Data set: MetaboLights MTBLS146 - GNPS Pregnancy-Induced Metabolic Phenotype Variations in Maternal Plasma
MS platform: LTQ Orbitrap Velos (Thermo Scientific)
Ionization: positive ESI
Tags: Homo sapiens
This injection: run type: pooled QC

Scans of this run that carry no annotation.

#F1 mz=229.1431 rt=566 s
101.133 3
111.103 7
129.053 35
141.109 4
147.072 44
183.014 4
185.099 3
187.049 4
193.074 12
197.025 8
201.025 12
211.087 100

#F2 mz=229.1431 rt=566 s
88.092 3
111.081 7
129.052 33
141.140 5
147.056 42
183.048 3
187.161 3
193.113 12
196.979 7
201.005 10
211.092 100

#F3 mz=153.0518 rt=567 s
81.076 4
95.098 6
97.064 6
107.110 15
109.132 11
111.133 16
121.049 100
125.076 56
135.075 69
136.138 4
139.167 4

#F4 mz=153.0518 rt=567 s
81.091 5
83.107 5
93.118 13
95.102 5
97.101 4
107.055 17
109.133 9
111.094 21
121.031 100
123.059 5
125.072 59
135.070 77
136.040 4
139.029 5

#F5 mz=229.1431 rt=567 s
83.088 5
111.084 8
129.077 36
141.120 4
147.037 43
183.040 3
187.026 4
193.107 11
197.045 8
201.012 9
211.125 100

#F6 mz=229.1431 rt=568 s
111.092 7
129.057 35
147.073 47
183.017 4
185.061 3
187.085 3
193.103 12
197.030 8
201.015 10
211.125 100

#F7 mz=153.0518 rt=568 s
83.103 5
93.064 16
107.109 18
109.105 8
110.135 4
121.069 100
123.018 5
125.064 69
126.130 4
135.065 89
136.113 7
139.140 10

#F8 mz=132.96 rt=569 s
86.964 8
88.934 100
89.971 3
101.015 18
105.031 10

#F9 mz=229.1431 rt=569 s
111.068 7
129.083 36
141.156 4
147.080 42
182.962 3
186.077 4
187.083 4
193.103 10
196.987 7
201.057 8
211.118 100

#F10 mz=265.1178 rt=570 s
136.150 6
147.133 12
219.172 10
220.194 3
223.085 3
247.269 100

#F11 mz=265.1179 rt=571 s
136.167 5
147.130 12
219.185 11
221.119 4
223.115 4
237.131 5
247.229 100

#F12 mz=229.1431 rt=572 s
83.088 4
101.076 4
111.147 7
129.060 39
141.083 5
147.037 44
183.037 4
184.982 3
193.085 12
196.972 9
201.087 5
211.103 100
212.020 3

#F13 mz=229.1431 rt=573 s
83.116 5
111.101 6
129.080 34
141.116 4
147.080 43
183.063 5
185.105 3
193.105 12
197.040 8
201.065 6
211.117 100

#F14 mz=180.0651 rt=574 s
105.078 100
134.034 5
135.066 4
152.066 10
162.059 32

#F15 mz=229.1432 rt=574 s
111.088 7
129.072 35
141.183 4
147.084 43
183.098 4
185.143 3
193.147 13
197.079 7
201.088 5
211.131 100

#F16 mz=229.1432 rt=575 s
111.100 8
129.076 36
141.152 4
147.036 42
183.046 3
187.130 3
193.105 13
197.038 8
200.967 4
211.137 100

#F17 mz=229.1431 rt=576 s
101.131 3
111.100 8
129.101 36
141.094 5
147.089 44
183.178 3
187.186 3
193.131 11
197.055 9
201.028 5
211.152 100

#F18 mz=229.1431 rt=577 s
83.114 5
111.058 6
129.045 34
141.098 4
147.052 39
183.061 3
185.101 4
193.058 10
196.988 7
201.029 4
211.085 100

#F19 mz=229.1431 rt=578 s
83.111 4
111.070 7
129.093 36
141.143 5
147.064 45
181.084 7
185.001 3
187.122 3
193.104 13
197.009 9
201.040 4
211.147 100

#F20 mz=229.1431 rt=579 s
83.095 5
111.079 6
129.086 35
141.086 4
147.078 40
181.109 18
183.090 3
187.066 3
193.192 9
197.022 9
201.024 4
211.105 100

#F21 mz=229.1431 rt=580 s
83.090 4
111.061 7
129.056 32
141.113 5
147.051 42
181.100 27
185.117 4
187.174 3
193.092 12
197.008 8
199.113 3
201.030 5
211.104 100

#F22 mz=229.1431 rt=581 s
111.068 8
129.052 35
141.114 4
147.052 43
181.097 23
183.184 3
184.914 5
187.114 3
193.104 12
197.013 8
201.025 4
211.069 100

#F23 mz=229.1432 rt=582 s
111.046 6
129.056 36
141.099 3
147.029 43
181.093 14
183.103 3
185.045 6
187.144 3
193.129 10
197.032 8
201.114 4
211.089 100

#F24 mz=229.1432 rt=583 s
83.118 3
111.058 6
129.045 37
141.088 5
147.052 42
181.084 8
183.111 4
185.027 6
187.074 4
193.116 13
197.091 8
201.047 5
211.119 100

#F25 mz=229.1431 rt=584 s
129.072 36
141.093 4
147.061 42
181.090 3
185.101 5
187.165 4
193.139 13
197.052 7
201.051 3
211.100 100

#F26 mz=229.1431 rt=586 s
83.081 5
111.077 6
129.090 34
141.109 4
147.047 43
183.039 3
184.973 3
187.096 3
193.079 13
197.043 9
201.103 3
211.116 100

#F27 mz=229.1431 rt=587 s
83.103 5
111.025 8
129.050 33
141.071 4
147.044 42
183.133 3
187.150 3
193.113 12
197.030 7
211.131 100

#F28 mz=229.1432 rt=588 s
111.093 6
129.027 33
141.101 4
147.080 44
187.092 4
193.055 11
197.034 8
211.135 100

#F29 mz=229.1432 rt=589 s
83.082 4
111.105 7
129.098 36
141.100 4
147.103 43
183.048 3
185.048 3
187.134 3
193.112 11
197.037 8
201.085 4
211.140 100

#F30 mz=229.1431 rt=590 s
83.087 5
88.086 3
111.079 7
129.049 38
141.096 5
147.046 44
183.014 4
185.028 4
187.115 3
193.120 11
197.047 7
201.047 4
211.108 100

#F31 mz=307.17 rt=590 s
151.116 3
163.144 4
177.166 3
237.256 3
247.194 5
248.143 9
251.283 4
257.219 5
261.127 6
263.153 18
271.246 5
275.070 100
279.160 6
289.255 26
293.192 4

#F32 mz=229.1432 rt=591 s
111.078 6
129.104 31
141.078 4
147.041 45
183.119 4
184.991 5
193.120 12
197.029 9
201.049 5
211.100 100

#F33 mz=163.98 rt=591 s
117.966 16
131.981 100
133.060 8
133.988 46
135.072 5
136.089 12

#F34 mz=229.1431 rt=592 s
83.099 4
111.078 7
129.078 33
141.123 5
147.098 41
183.077 5
185.058 5
193.122 12
197.024 7
201.088 4
211.111 100

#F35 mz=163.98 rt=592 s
118.014 15
131.976 100
133.079 9
133.972 40
135.136 6
136.099 7
146.090 3

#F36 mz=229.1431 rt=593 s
83.100 5
111.071 8
129.058 38
141.106 4
147.054 43
183.103 4
185.021 6
187.064 4
193.108 12
197.116 9
201.108 4
211.121 100

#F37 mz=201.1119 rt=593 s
111.049 25
129.008 79
147.034 7
155.009 4
156.999 6
169.057 11
170.987 4
173.092 6
183.079 100
185.022 9

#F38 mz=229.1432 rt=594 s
111.075 8
129.082 36
141.162 5
147.088 45
183.062 6
185.042 4
193.112 12
197.040 7
201.101 5
211.111 100

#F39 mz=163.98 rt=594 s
117.971 15
132.002 100
133.059 6
134.000 37
135.053 6
136.075 6
146.134 3

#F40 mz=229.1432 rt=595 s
129.098 35
147.063 43
183.025 5
185.044 5
187.168 4
193.154 13
197.043 10
201.092 4
211.115 100
